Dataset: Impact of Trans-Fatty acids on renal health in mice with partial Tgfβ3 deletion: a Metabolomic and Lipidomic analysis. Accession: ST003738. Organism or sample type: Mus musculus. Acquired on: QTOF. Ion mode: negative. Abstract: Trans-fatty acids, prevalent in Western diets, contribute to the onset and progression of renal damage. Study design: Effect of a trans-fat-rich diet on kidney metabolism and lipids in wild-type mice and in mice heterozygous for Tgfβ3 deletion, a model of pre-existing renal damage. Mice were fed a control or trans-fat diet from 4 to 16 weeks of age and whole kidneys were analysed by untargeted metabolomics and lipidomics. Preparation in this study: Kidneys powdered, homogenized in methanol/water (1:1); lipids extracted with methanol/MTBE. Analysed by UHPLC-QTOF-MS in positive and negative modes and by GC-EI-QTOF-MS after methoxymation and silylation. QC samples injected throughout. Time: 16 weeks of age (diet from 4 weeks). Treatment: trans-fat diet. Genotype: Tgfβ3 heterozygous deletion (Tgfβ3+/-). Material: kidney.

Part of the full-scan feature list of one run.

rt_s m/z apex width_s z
46 411.106 2.4e3 4 -
46 212.002 2.2e3 6 -
46 594.148 2.1e3 7 -
46 277.073 2.1e3 6 -
46 225.017 2.1e3 6 -
46 401.045 1.7e3 5 -
46 375.132 1.5e3 8 -
46 315.096 1.5e3 5 -
46 497.022 1.5e3 6 -
46 308.098 1.3e3 9 -
46 494.986 1.1e3 4 -
47 650.138 3.9e3 5 1
47 347.860 3.8e3 4 -
47 617.174 3.7e3 7 -
47 471.151 3.6e3 7 -
47 242.980 3.4e3 7 -
47 146.983 3.0e3 7 -
47 170.869 2.5e3 5 -
47 376.065 2.5e3 12 -
47 385.138 2.4e3 5 -
47 181.837 2.3e3 5 -
47 524.176 2.3e3 7 -
47 397.903 2.2e3 6 -
47 335.072 2.0e3 6 -
47 199.037 1.9e3 9 -
47 605.095 1.6e3 4 -
47 147.028 1.6e3 8 -
47 359.125 1.4e3 4 -
47 282.930 1.3e3 6 -
47 623.108 1.1e3 4 -
48 345.863 3.8e3 6 -
48 235.857 3.8e3 4 -
48 213.889 3.3e3 5 -
48 114.024 2.7e3 10 -
48 149.898 2.6e3 4 -
48 144.871 2.2e3 7 -
48 156.892 2.1e3 6 -
48 389.132 2.1e3 9 -
48 159.843 2.0e3 7 -
48 183.878 1.7e3 5 -
